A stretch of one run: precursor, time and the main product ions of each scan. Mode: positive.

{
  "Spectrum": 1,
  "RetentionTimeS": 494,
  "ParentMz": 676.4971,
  "peaks": [[365.1344,100],[337.1067,81],[674.4098,31],[366.1377,19],[289.2505,15],[333.2747,14],[674.9203,14],[133.0879,12],[91.0595,9],[165.0917,9],[556.1998,8],[673.3339,8],[178.1135,8],[577.4001,7],[612.9661,7],[631.3767,7],[270.2278,7],[271.1559,7],[659.4683,6],[673.4208,6],[287.1588,6],[267.1256,6],[392.2453,6],[111.0748,6],[147.1401,6],[490.3232,6],[633.3796,6],[514.4044,6]]
}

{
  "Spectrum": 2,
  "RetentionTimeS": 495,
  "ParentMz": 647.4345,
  "peaks": [[337.1027,100],[647.4436,50],[645.4548,21],[645.3773,19],[267.2266,15],[247.1306,14],[641.4075,14],[338.1019,13],[229.2236,13],[141.1609,13],[433.1811,12],[87.0473,11],[283.1794,11],[638.8807,11],[629.3187,11],[221.1228,11],[565.2654,11],[645.2122,10],[257.1645,10],[241.1003,10],[459.2565,10],[185.0548,9],[434.3218,9],[151.0559,9],[310.1969,9],[560.8408,8],[335.2086,8],[486.4106,8]]
}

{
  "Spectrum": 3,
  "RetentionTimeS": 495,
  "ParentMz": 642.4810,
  "peaks": [[325.1979,100],[337.1022,54],[326.2039,39],[338.1118,19],[525.2036,14],[107.0841,14],[149.0593,14],[640.4594,12],[175.1466,12],[231.1375,12],[191.0716,11],[89.0579,11],[181.1512,10],[347.1412,10],[269.1409,10],[351.2385,10],[393.3765,10],[155.0369,9],[137.0614,9],[335.2650,9],[177.1108,9],[537.2800,9],[329.1486,9],[470.8012,9],[125.0964,9],[204.0900,9],[640.4276,9],[233.0235,8]]
}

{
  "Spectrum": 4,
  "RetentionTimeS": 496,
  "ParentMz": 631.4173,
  "peaks": [[631.4171,100],[133.0849,18],[629.2343,18],[629.4017,12],[177.1093,11],[415.2521,10],[261.1079,10],[409.1177,9],[89.0611,8],[325.1979,8],[613.4147,8],[338.1222,8],[201.0369,8],[599.3865,7],[597.4030,7],[337.1006,6],[326.2029,6],[185.0397,6],[327.2053,6],[396.3664,5],[411.1425,5],[445.2982,5],[321.2424,5],[283.2689,5],[254.1948,5],[323.0857,4],[473.3289,4],[602.4206,4]]
}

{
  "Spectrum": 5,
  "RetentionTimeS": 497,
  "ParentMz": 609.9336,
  "peaks": [[608.3679,100],[117.0916,92],[233.1741,87],[395.3617,77],[175.1325,69],[411.3610,37],[325.1977,34],[283.2645,30],[157.1200,30],[159.1166,30],[295.2063,28],[145.0981,27],[134.0894,26],[396.3697,25],[291.2121,24],[157.1021,20],[429.2760,20],[219.0888,19],[326.2027,19],[176.1365,19],[478.3395,18],[429.3657,18],[277.2055,18],[369.2927,18],[300.1619,18],[607.4441,18],[297.1227,17],[412.3575,17]]
}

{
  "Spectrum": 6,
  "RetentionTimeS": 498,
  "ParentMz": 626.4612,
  "peaks": [[325.1967,100],[411.3591,26],[393.3495,21],[395.3647,10],[163.0737,8],[89.0606,8],[177.1108,8],[326.1971,8],[429.3713,7],[153.0944,6],[317.1709,5],[221.2254,5],[319.1113,5],[159.1177,5],[455.1807,5],[396.3679,5],[195.1406,5],[412.3605,4],[301.1067,4],[132.0877,4],[304.2346,4],[241.2493,4],[199.0070,4],[394.3710,4],[165.0906,4],[234.0858,4],[369.1919,4],[235.2320,4]]
}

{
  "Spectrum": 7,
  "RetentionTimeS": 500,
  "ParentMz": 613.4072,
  "peaks": [[613.4117,100],[411.3569,11],[365.1346,9],[177.1137,9],[117.0902,8],[610.3510,8],[133.0861,7],[331.2026,6],[412.3637,6],[325.2041,6],[105.0711,6],[333.1695,5],[126.1010,5],[135.1079,5],[505.3312,5],[611.4222,5],[381.7030,5],[165.1661,5],[415.2776,5],[564.3797,5],[161.1265,4],[262.1317,4],[343.1784,4],[175.1349,4],[572.6694,4],[415.3652,4],[359.2249,4],[447.2769,4]]
}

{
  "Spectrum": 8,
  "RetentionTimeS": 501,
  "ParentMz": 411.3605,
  "peaks": [[411.3580,100],[81.0711,77],[97.0632,77],[185.1279,70],[161.0976,63],[211.2276,60],[197.1377,53],[228.1123,50],[172.0841,49],[302.8670,46],[224.0508,45],[175.1097,43],[173.1320,43],[143.0815,42],[267.1068,42],[85.1014,40],[95.0477,40],[193.0805,40],[225.1704,40],[309.1961,37],[135.0845,37],[105.0357,37],[151.1095,37],[147.1161,36],[149.0972,36],[278.9410,36],[235.1625,35],[133.0996,35]]
}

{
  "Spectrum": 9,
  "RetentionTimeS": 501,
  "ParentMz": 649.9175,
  "peaks": [[337.1041,100],[307.2601,31],[647.4398,18],[641.9048,10],[338.1060,9],[221.1365,7],[641.4045,7],[648.4128,7],[85.1003,7],[177.1161,7],[540.3142,6],[229.2215,6],[325.2013,6],[571.8243,5],[638.9420,5],[151.0285,5],[223.1393,5],[185.1943,5],[634.4373,5],[264.2581,4],[301.1011,4],[293.2078,4],[427.3546,4],[302.1974,4],[387.2048,4],[194.1118,4],[475.2687,4],[543.2171,4]]
}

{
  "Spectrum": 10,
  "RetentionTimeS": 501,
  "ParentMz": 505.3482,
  "peaks": [[505.3484,100],[502.3766,11],[503.3885,11],[167.1054,4],[487.3273,3],[307.1805,3],[201.0688,2],[173.0500,2],[138.9795,2],[276.2377,2],[502.3142,2],[160.9854,2],[163.1109,2],[137.1329,2],[204.9379,2],[406.2382,2],[377.1967,2],[149.0947,2],[81.0724,2],[224.0582,2],[193.9676,2],[333.2075,2],[193.0875,2],[233.0730,2],[130.0203,2],[87.0472,2],[186.1490,2],[111.1235,2]]
}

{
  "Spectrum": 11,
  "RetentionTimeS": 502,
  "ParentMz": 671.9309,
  "peaks": [[133.0850,100],[177.1107,79],[149.0594,73],[163.0765,71],[593.8485,59],[663.9158,55],[663.4171,55],[477.2151,51],[593.3348,45],[669.4551,41],[655.5026,39],[669.4229,37],[197.2301,36],[656.5068,32],[661.4437,31],[252.0807,31],[365.1443,31],[229.2131,30],[637.4316,26],[215.1241,26],[325.1953,25],[285.2798,25],[385.2308,23],[273.2628,23],[395.2411,22],[468.2428,22],[437.2732,22],[227.1402,21]]
}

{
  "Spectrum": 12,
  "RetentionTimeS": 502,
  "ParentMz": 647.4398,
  "peaks": [[337.1023,100],[307.2619,47],[641.4017,29],[645.4398,23],[641.9108,22],[486.3932,18],[430.2524,17],[639.9271,17],[521.2392,16],[642.4233,16],[411.3630,15],[382.1914,15],[191.0755,14],[467.3550,14],[605.2526,14],[177.1102,14],[199.1124,14],[133.0834,13],[338.1068,13],[609.2905,13],[141.1683,13],[127.1090,12],[149.0586,12],[233.0707,11],[509.8122,11],[169.0235,11],[307.1302,11],[545.3663,11]]
}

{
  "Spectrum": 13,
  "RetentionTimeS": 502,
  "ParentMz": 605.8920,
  "peaks": [[411.3629,100],[603.4135,52],[117.0890,36],[412.3627,33],[365.1329,31],[133.0848,30],[175.1322,25],[307.2625,23],[233.1686,21],[603.3550,20],[177.1262,19],[597.8707,17],[325.1903,16],[291.2101,16],[273.2411,15],[543.2129,14],[367.7888,14],[527.2955,14],[366.1361,13],[207.0985,13],[391.3369,12],[309.2356,12],[389.2267,12],[367.1402,12],[264.1666,12],[575.3489,11],[99.0798,11],[263.1660,11]]
}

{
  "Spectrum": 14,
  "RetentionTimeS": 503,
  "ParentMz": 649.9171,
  "peaks": [[337.1029,100],[307.2583,32],[338.1086,28],[647.4359,28],[641.4030,16],[642.3977,10],[89.0577,9],[177.1092,9],[641.9120,9],[191.1081,8],[301.1036,7],[411.3568,7],[499.1953,7],[648.3541,7],[648.3950,7],[588.2397,6],[133.0892,6],[638.9313,6],[195.0747,6],[239.1631,6],[273.2425,6],[219.1378,5],[468.4056,5],[351.1528,5],[397.2479,5],[393.2076,5],[319.1882,5],[251.1281,5]]
}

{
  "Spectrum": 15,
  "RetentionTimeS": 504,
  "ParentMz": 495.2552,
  "peaks": [[495.2564,100],[439.1926,66],[383.1270,22],[89.0604,13],[385.1453,13],[493.3307,12],[440.1988,10],[365.1877,9],[269.1360,9],[205.0240,8],[327.0671,8],[149.0585,7],[219.1437,7],[151.0969,7],[442.2417,7],[184.0690,7],[163.0719,6],[133.0845,6],[231.1805,6],[283.1807,6],[81.0655,6],[137.0594,6],[273.1528,6],[476.3863,5],[123.0789,5],[154.0644,5],[147.0733,5],[293.1302,5]]
}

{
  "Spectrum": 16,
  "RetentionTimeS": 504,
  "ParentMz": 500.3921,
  "peaks": [[497.2689,100],[498.2743,69],[289.2540,64],[165.0906,49],[442.2146,40],[184.0779,33],[315.1775,32],[169.1014,29],[121.0736,28],[441.2251,28],[105.0366,26],[133.0839,26],[239.0978,26],[139.0561,25],[386.1432,25],[497.3662,24],[425.3379,24],[331.2123,22],[255.0855,21],[211.0587,21],[271.2372,21],[485.3499,21],[185.0115,20],[421.2920,20],[385.1608,20],[189.0850,19],[191.1374,19],[216.1370,19]]
}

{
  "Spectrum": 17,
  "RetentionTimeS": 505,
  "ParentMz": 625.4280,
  "peaks": [[325.1969,100],[395.3667,28],[411.3664,24],[623.3459,17],[393.3502,16],[623.3878,13],[337.0985,12],[538.3211,10],[623.2920,10],[221.1396,9],[394.3511,8],[474.2733,8],[412.3676,7],[163.0764,7],[257.0767,7],[543.2225,7],[177.1133,7],[499.2032,7],[261.1124,6],[396.3701,6],[437.3478,6],[609.2909,6],[619.3904,6],[326.1972,6],[620.4009,6],[611.4819,6],[305.0839,6],[484.2670,6]]
}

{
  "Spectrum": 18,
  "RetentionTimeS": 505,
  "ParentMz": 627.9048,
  "peaks": [[325.2011,100],[411.3618,60],[619.3847,41],[177.1121,27],[412.3595,21],[393.3462,19],[395.3709,17],[133.0849,17],[429.3728,14],[117.0892,14],[394.3459,14],[325.1616,13],[327.1997,12],[367.1032,12],[327.1629,12],[386.2196,12],[175.0928,12],[611.4745,11],[125.0001,11],[625.3939,11],[341.2783,11],[221.1346,11],[360.1607,11],[383.2925,11],[413.3717,10],[419.3271,10],[549.3092,10],[467.3582,10]]
}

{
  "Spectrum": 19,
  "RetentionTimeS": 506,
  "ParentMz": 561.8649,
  "peaks": [[559.3792,100],[325.1996,80],[261.1100,78],[307.2592,62],[133.0862,53],[177.1113,41],[164.9260,39],[455.1670,27],[117.0900,26],[398.3557,24],[553.3643,23],[207.1391,22],[367.1726,22],[90.0574,21],[261.0818,21],[85.0997,21],[363.2288,21],[221.2278,20],[257.0775,20],[495.3550,19],[499.1796,19],[550.8858,18],[540.3297,18],[88.0487,18],[259.1509,18],[284.1294,18],[353.2414,18],[167.0305,17]]
}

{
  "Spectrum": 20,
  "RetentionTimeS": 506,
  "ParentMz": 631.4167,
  "peaks": [[631.4146,100],[325.1923,15],[629.4088,14],[499.1932,13],[367.1153,8],[133.0909,8],[579.3938,8],[595.3153,7],[269.1333,7],[533.3773,7],[587.2389,7],[471.3378,7],[445.3113,6],[192.1414,6],[335.2132,6],[577.3934,6],[349.1877,6],[613.4121,6],[355.2401,6],[427.3068,6],[124.9950,6],[628.4955,6],[290.2874,6],[519.3824,6],[552.3004,6],[411.1287,6],[621.4204,5],[245.1377,5]]
}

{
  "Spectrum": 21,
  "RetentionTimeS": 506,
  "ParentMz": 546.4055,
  "peaks": [[546.4067,100],[337.1072,25],[165.0872,15],[543.8473,12],[89.0587,11],[133.0833,11],[338.1168,9],[543.3813,9],[131.0641,8],[437.1670,7],[207.1647,7],[98.0169,7],[449.3428,7],[191.0970,7],[209.1102,6],[124.0767,6],[191.0312,6],[195.0990,6],[317.2796,6],[335.3037,6],[133.1038,6],[292.2564,6],[199.1016,6],[214.0569,6],[321.2361,6],[342.0919,6],[380.3192,6],[489.3282,6]]
}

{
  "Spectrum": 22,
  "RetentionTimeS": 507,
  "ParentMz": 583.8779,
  "peaks": [[133.0851,100],[581.2875,36],[581.3636,36],[567.4507,35],[345.1297,32],[325.2071,31],[367.1074,29],[177.1119,28],[582.3450,26],[343.1455,26],[575.3649,25],[433.1775,25],[131.0715,25],[283.1448,25],[189.1251,24],[389.1499,24],[477.2156,23],[576.3673,23],[169.0289,22],[337.1032,22],[178.1153,21],[505.7761,21],[291.0517,21],[134.0908,20],[365.1398,20],[305.1425,19],[385.3411,19],[582.2953,19]]
}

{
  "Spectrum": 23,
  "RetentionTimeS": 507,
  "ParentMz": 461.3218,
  "peaks": [[461.3226,100],[458.3514,11],[293.1420,7],[255.1701,6],[213.1590,6],[81.0692,5],[159.1144,5],[270.2081,5],[276.1122,5],[143.0936,5],[123.1145,5],[155.0893,5],[109.0999,5],[276.2851,5],[161.1441,4],[243.1747,4],[269.1562,4],[181.0845,4],[271.0921,4],[233.1022,4],[187.1527,4],[209.1271,4],[129.0728,4],[459.3090,4],[171.1367,4],[379.3393,4],[243.2103,3],[149.1310,3]]
}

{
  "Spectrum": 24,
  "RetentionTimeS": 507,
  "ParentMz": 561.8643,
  "peaks": [[325.1915,100],[559.3713,99],[559.4090,70],[133.0844,62],[261.1077,61],[163.0757,46],[553.3521,31],[553.8519,30],[455.1570,28],[472.2881,28],[262.1068,27],[559.2800,26],[325.1417,25],[483.2671,20],[477.2042,19],[201.0946,18],[451.1900,18],[249.1476,18],[383.1814,17],[333.2099,16],[105.0271,16],[273.2324,15],[499.1756,15],[239.1508,15],[247.1185,15],[323.0835,15],[229.0825,15],[550.8688,15]]
}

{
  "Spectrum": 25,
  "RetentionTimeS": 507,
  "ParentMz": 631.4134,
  "peaks": [[631.4146,100],[325.2013,17],[333.1570,12],[525.2841,11],[133.0859,11],[629.4189,11],[321.2349,9],[543.2280,9],[129.0152,9],[128.1148,9],[604.4006,9],[445.3180,8],[125.0012,8],[533.3596,8],[335.2136,8],[207.0338,8],[225.0392,8],[239.1360,8],[437.2287,8],[169.0246,7],[201.0512,7],[235.1014,7],[552.2751,7],[318.1778,7],[113.1284,7],[125.0915,7],[137.1024,7],[411.1360,7]]
}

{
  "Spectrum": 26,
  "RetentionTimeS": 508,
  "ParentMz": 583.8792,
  "peaks": [[133.0855,100],[575.3611,53],[89.0598,47],[177.1142,39],[582.3566,24],[189.1107,22],[309.0657,22],[124.9996,20],[337.1062,19],[239.1507,18],[505.2867,18],[533.3578,18],[376.2869,18],[367.1064,17],[581.4360,17],[463.2183,16],[111.0792,15],[280.6923,15],[581.3391,14],[221.1342,14],[582.3239,14],[410.2613,14],[85.0994,14],[408.2242,13],[581.2869,13],[576.3738,13],[455.1631,13],[360.8078,13]]
}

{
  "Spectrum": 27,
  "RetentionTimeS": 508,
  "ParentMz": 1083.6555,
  "peaks": [[1083.6584,100],[404.2175,15],[413.3792,13],[550.2700,12],[658.6064,12],[451.2398,11],[539.7479,10],[885.1821,10],[840.6517,10],[670.5632,9],[778.6757,9],[211.1234,9],[631.4185,9],[453.3347,9],[240.1299,9],[355.2980,9],[561.3365,9],[678.8804,8],[894.3911,8],[1080.6951,8],[702.3731,8],[857.5029,8],[199.1506,8],[421.2932,8],[610.3323,8],[297.1247,8],[187.0953,8],[395.3670,8]]
}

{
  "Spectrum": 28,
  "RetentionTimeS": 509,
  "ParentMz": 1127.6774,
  "peaks": [[1127.6725,100],[475.2277,11],[800.3561,10],[1125.5309,9],[493.2856,9],[659.8277,8],[1076.9941,8],[643.2734,8],[590.6805,7],[1124.5421,7],[786.3631,7],[803.4600,7],[714.4731,7],[629.4412,6],[616.4241,6],[107.0512,6],[681.3528,6],[1125.6555,6],[670.3330,6],[233.1305,6],[779.0765,6],[662.7274,6],[403.3191,6],[944.4498,6],[1077.4491,6],[307.2603,5],[413.7064,5],[457.3646,5]]
}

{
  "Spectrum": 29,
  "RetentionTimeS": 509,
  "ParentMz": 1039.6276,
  "peaks": [[1039.6340,100],[411.3554,11],[671.5081,9],[513.3531,8],[601.2701,7],[357.1916,7],[127.0762,7],[748.0783,7],[614.9697,7],[501.6096,7],[587.8741,7],[742.1429,6],[778.5016,6],[519.3292,6],[695.3683,6],[330.1266,5],[409.1568,5],[761.8074,5],[596.3478,5],[184.0718,5],[592.4299,5],[183.2050,5],[245.1138,5],[530.3532,5],[567.2817,5],[659.3795,5],[673.3580,5],[612.2496,5]]
}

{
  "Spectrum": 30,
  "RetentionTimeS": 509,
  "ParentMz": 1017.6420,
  "peaks": [[1017.6456,100],[1014.4973,25],[1013.4920,23],[996.6707,12],[311.2000,10],[608.0978,9],[791.0564,9],[995.6985,9],[411.3699,8],[122.1053,7],[413.3682,7],[911.3791,7],[900.5255,7],[997.6733,7],[952.5789,7],[279.2108,7],[123.0485,7],[533.2675,7],[1015.4821,7],[692.6768,7],[123.0805,7],[539.2635,7],[582.0712,7],[1015.6608,7],[125.0996,6],[349.1770,6],[228.2379,6],[533.3890,6]]
}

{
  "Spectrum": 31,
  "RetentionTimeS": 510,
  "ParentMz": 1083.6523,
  "peaks": [[1083.6584,100],[706.4799,12],[495.3172,9],[885.5677,9],[649.3281,8],[661.0811,8],[524.7840,8],[461.3348,8],[355.2930,8],[796.5977,8],[615.4171,8],[504.2328,7],[414.3815,7],[752.3251,7],[821.7219,7],[797.3255,7],[399.2170,7],[632.3320,7],[237.1053,6],[254.1398,6],[507.2912,6],[735.9877,6],[591.4666,6],[451.2175,6],[623.2902,6],[784.6068,6],[227.1169,6],[412.3535,6]]
}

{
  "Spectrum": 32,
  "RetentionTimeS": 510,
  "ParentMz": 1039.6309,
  "peaks": [[1039.6273,100],[619.6583,9],[1037.7634,8],[550.2267,8],[479.0127,7],[412.3643,7],[421.9860,7],[529.3436,7],[459.2667,7],[721.3617,7],[893.4160,7],[536.6550,6],[515.0646,6],[243.1364,6],[439.3625,6],[617.2207,6],[535.7134,6],[921.4626,6],[411.4294,5],[627.3232,5],[697.3471,5],[983.1047,5],[411.3635,5],[262.1894,5],[273.1499,5],[580.2764,5],[631.3405,5],[1036.6780,5]]
}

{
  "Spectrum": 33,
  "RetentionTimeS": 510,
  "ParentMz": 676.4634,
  "peaks": [[514.4077,100],[512.4273,62],[365.1331,51],[337.1010,31],[513.4294,27],[515.4176,24],[674.4846,23],[494.4186,19],[674.3926,12],[555.1967,11],[673.4817,11],[674.8973,10],[615.4266,10],[496.4015,9],[158.0800,9],[673.4276,8],[366.1311,8],[659.5773,6],[495.4261,6],[517.4175,5],[616.4253,5],[469.3376,5],[86.0984,5],[232.1332,5],[476.4227,5],[661.4785,5],[325.1923,4],[163.0708,4]]
}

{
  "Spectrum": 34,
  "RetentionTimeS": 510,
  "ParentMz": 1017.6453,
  "peaks": [[1017.6411,100],[996.6615,19],[1014.5022,16],[997.6460,12],[1013.4866,10],[1015.6859,9],[497.2709,8],[1015.5040,8],[1013.6508,8],[601.3047,7],[413.3676,7],[484.2262,7],[997.6945,6],[539.2678,6],[1014.7802,6],[602.4963,6],[470.5288,6],[191.1267,6],[1015.6255,6],[569.0380,6],[615.3323,6],[951.5723,5],[289.1193,5],[551.2853,5],[343.0739,5],[381.2098,5],[123.0816,5],[411.2436,5]]
}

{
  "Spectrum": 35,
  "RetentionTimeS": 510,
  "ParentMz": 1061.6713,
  "peaks": [[1061.6732,100],[1040.7015,16],[205.1059,11],[1041.6984,10],[615.4174,9],[298.1633,9],[385.2054,8],[591.4161,8],[722.3893,8],[609.3384,7],[449.9861,7],[662.8969,7],[997.9833,7],[1039.6914,6],[767.5605,6],[411.3515,6],[117.0731,6],[612.6403,6],[81.0342,6],[601.3276,6],[1058.7720,6],[372.6948,6],[614.4305,6],[558.7631,6],[537.3347,6],[587.3604,5],[491.3424,5],[1059.7144,5]]
}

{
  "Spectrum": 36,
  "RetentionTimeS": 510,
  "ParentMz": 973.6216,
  "peaks": [[973.6216,100],[497.2735,24],[952.6456,12],[971.6193,9],[499.3692,9],[621.4258,8],[455.2593,7],[953.6329,7],[687.9720,7],[954.6521,6],[522.3772,6],[130.0970,6],[457.9001,5],[534.5161,5],[381.2606,5],[478.3109,5],[133.0847,5],[549.3085,5],[365.1348,5],[204.0874,5],[235.1345,5],[297.1854,5],[480.3759,5],[221.1449,4],[424.7185,4],[945.2435,4],[205.1447,4],[553.7563,4]]
}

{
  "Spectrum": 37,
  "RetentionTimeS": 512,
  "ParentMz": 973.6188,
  "peaks": [[973.6219,100],[497.2715,13],[601.3032,13],[952.6445,8],[953.6590,7],[428.0085,5],[393.7212,5],[321.2355,4],[381.3171,4],[397.3561,4],[971.6192,4],[465.1756,4],[559.6239,4],[451.2374,4],[602.3074,4],[125.0005,4],[405.2241,4],[424.3303,4],[919.5546,4],[214.0595,4],[133.0851,4],[939.6625,4],[969.6498,4],[479.3669,3],[463.3075,3],[615.4083,3],[676.8586,3],[638.3787,3]]
}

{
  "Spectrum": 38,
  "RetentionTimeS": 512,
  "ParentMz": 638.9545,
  "peaks": [[337.1021,100],[325.1941,91],[233.1725,55],[175.1333,47],[637.2936,30],[395.3657,26],[186.1222,25],[326.1966,24],[338.1037,22],[117.0891,19],[176.1319,16],[636.4255,15],[291.2223,15],[157.1240,15],[389.2430,13],[638.9589,12],[637.4390,11],[349.2599,11],[371.2400,11],[244.1675,10],[251.1762,10],[309.2173,9],[453.3322,9],[115.0777,9],[353.2751,9],[439.1267,8],[239.2362,8],[411.3652,8]]
}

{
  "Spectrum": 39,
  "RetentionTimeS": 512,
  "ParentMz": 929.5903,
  "peaks": [[929.5901,100],[601.3119,30],[927.4534,11],[602.3151,11],[337.1035,7],[701.7940,6],[605.3279,6],[177.1116,6],[807.4728,6],[618.3099,5],[307.1635,5],[479.7623,5],[461.3154,5],[215.1272,5],[351.1813,5],[695.3744,5],[445.2214,5],[466.0682,5],[615.1786,5],[475.2932,5],[201.1150,5],[927.6516,5],[927.5860,4],[699.4233,4],[718.5316,4],[483.2523,4],[603.3157,4],[390.1715,4]]
}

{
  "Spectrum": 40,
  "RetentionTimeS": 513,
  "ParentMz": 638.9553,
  "peaks": [[325.1971,100],[175.1311,85],[233.1739,73],[337.1015,63],[637.2971,49],[447.3002,32],[117.0897,29],[411.3576,28],[389.2545,25],[637.4231,22],[291.2145,21],[579.3373,19],[349.2666,18],[564.3743,16],[487.3152,15],[621.4000,15],[295.2021,15],[505.3334,15],[449.1920,15],[413.3726,14],[371.2383,14],[425.3230,14],[262.9963,14],[635.4040,14],[241.1497,13],[505.2576,13],[326.2034,12],[87.0455,12]]
}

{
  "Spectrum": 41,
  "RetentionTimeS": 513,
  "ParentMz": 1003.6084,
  "peaks": [[601.3102,100],[425.2835,28],[602.3144,27],[427.2988,8],[426.2953,8],[579.3270,5],[603.3137,3]]
}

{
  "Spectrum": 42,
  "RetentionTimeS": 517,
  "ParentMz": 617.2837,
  "peaks": [[617.2911,100],[615.4294,60],[615.3337,15],[614.4206,14],[561.2189,14],[543.1951,13],[351.1429,12],[210.1590,11],[491.2797,9],[317.1355,8],[217.0519,8],[297.1465,8],[149.0568,8],[92.0590,8],[220.1214,8],[261.1096,8],[260.1516,8],[432.7764,8],[203.0662,7],[231.0375,7],[335.2180,7],[125.0216,7],[370.9698,7],[184.0690,7],[278.1404,7],[347.1806,7],[161.1384,7],[175.1341,7]]
}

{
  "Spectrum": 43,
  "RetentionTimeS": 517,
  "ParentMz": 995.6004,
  "peaks": [[995.5999,100],[601.3087,70],[602.3075,18],[603.3179,7],[413.3283,6],[653.3586,5],[521.5118,5],[993.6734,4],[439.9933,4],[414.3247,4],[589.1855,4],[579.3241,4],[85.0997,4],[161.1329,4],[349.2411,4],[573.8530,4],[624.2883,4],[177.1018,4],[821.9019,4],[133.0891,4],[419.3473,4],[217.0957,4],[832.9434,4],[745.4219,4],[580.3517,4],[705.4341,4],[279.2411,3],[504.2558,3]]
}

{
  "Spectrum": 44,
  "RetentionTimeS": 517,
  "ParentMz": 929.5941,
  "peaks": [[929.5960,100],[601.3099,41],[908.6096,11],[467.2641,10],[602.3073,7],[603.3109,6],[482.2717,6],[475.3405,6],[295.2219,5],[481.2677,5],[133.0877,5],[909.6139,5],[275.2030,4],[926.0266,4],[927.4487,4],[502.2509,4],[468.2585,4],[363.2439,4],[175.0945,4],[247.2237,4],[507.2589,4],[339.2692,4],[545.2366,4],[265.1649,3],[336.6979,3],[927.5756,3],[184.0813,3],[301.2143,3]]
}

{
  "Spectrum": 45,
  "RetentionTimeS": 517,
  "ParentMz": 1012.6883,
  "peaks": [[601.3096,100],[995.6599,40],[602.3144,37],[996.6669,25],[603.3234,13],[229.2166,9],[636.3673,7],[1009.7025,7],[660.0367,6],[1010.7046,6],[997.6748,6],[221.1370,6],[1009.6066,5],[644.4846,5],[141.1644,5],[635.3774,5],[494.3581,5],[497.2049,5],[555.7122,5],[470.9138,4],[503.2965,4],[517.9430,4],[824.8643,4],[601.2462,4],[451.8237,4],[219.1351,4],[475.3409,4],[617.2887,4]]
}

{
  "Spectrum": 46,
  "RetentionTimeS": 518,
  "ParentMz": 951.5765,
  "peaks": [[951.5736,100],[601.3035,19],[602.3139,15],[491.2327,7],[603.3221,5],[948.5726,5],[521.2927,5],[948.7173,5],[717.0637,5],[601.3851,5],[395.3723,5],[313.2717,4],[612.9548,4],[110.1054,4],[215.1295,4],[503.3013,4],[452.0235,4],[552.2994,4],[949.7199,4],[95.0844,4],[459.7622,4],[176.0750,4],[808.3585,4],[491.3361,3],[390.2208,3],[151.1162,3],[247.1999,3],[225.1289,3]]
}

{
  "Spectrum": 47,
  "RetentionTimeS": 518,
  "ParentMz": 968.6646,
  "peaks": [[951.6378,100],[952.6389,59],[601.3085,34],[503.3011,19],[966.5712,17],[273.2416,14],[953.6481,14],[141.1619,12],[811.4721,12],[965.6337,11],[591.3561,11],[556.1334,11],[965.6660,11],[178.1168,10],[613.4072,10],[211.1320,9],[635.3834,9],[965.5223,9],[229.2208,8],[679.4080,8],[832.8487,8],[701.2849,8],[682.8370,8],[267.1287,8],[319.1187,8],[534.5795,8],[267.1870,7],[177.1104,7]]
}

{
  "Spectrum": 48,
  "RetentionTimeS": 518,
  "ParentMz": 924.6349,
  "peaks": [[922.0065,100],[923.0135,28],[907.6147,11],[908.6080,5],[921.6129,3]]
}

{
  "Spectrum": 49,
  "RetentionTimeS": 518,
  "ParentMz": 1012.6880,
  "peaks": [[601.3091,100],[995.6750,43],[996.6786,23],[602.3100,21],[997.6581,13],[229.2118,9],[503.2941,7],[203.1259,5],[951.5839,5],[161.1127,5],[257.0729,5],[1009.6965,5],[420.2151,4],[603.3109,4],[547.3130,4],[477.2109,4],[1010.6838,4],[149.0582,4],[995.5833,4],[1012.6918,4],[527.2359,4],[705.4164,4],[141.1628,3],[547.3513,3],[273.3415,3],[273.2461,3],[501.2590,3],[682.5215,3]]
}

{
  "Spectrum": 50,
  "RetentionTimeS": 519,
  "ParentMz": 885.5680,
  "peaks": [[885.5670,100],[883.5942,14],[601.3080,10],[882.6211,9],[291.1981,8],[883.5392,8],[575.2885,8],[483.2638,8],[239.2347,6],[621.4238,6],[227.1238,6],[460.7583,6],[209.1623,5],[819.4847,5],[398.2271,5],[195.1238,5],[559.3560,5],[177.1101,4],[463.1966,4],[632.3543,4],[183.1134,4],[460.3271,4],[134.0929,4],[799.5042,4],[455.1651,4],[239.1575,4],[393.1820,4],[272.2702,4]]
}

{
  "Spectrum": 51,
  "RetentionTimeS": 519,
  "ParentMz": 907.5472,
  "peaks": [[907.5494,100],[601.3071,76],[602.3088,44],[603.3231,10],[905.5472,9],[371.2354,7],[177.1117,7],[455.6949,6],[554.4454,5],[371.2034,5],[325.1921,5],[288.2904,5],[244.1499,5],[443.8303,5],[318.2934,5],[609.8754,5],[191.0813,4],[581.2230,4],[447.3040,4],[439.7936,4],[123.0809,4],[499.1888,4],[548.3275,4],[701.3682,4],[333.1648,4],[397.2153,4],[409.1524,4],[857.5458,4]]
}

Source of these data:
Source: Homo sapiens
Instrument: maXis
Study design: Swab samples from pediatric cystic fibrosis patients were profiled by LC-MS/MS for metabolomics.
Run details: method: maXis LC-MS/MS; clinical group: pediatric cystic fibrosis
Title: Pediatric CF samples
Tags: Cystic fibrosis, pediatric
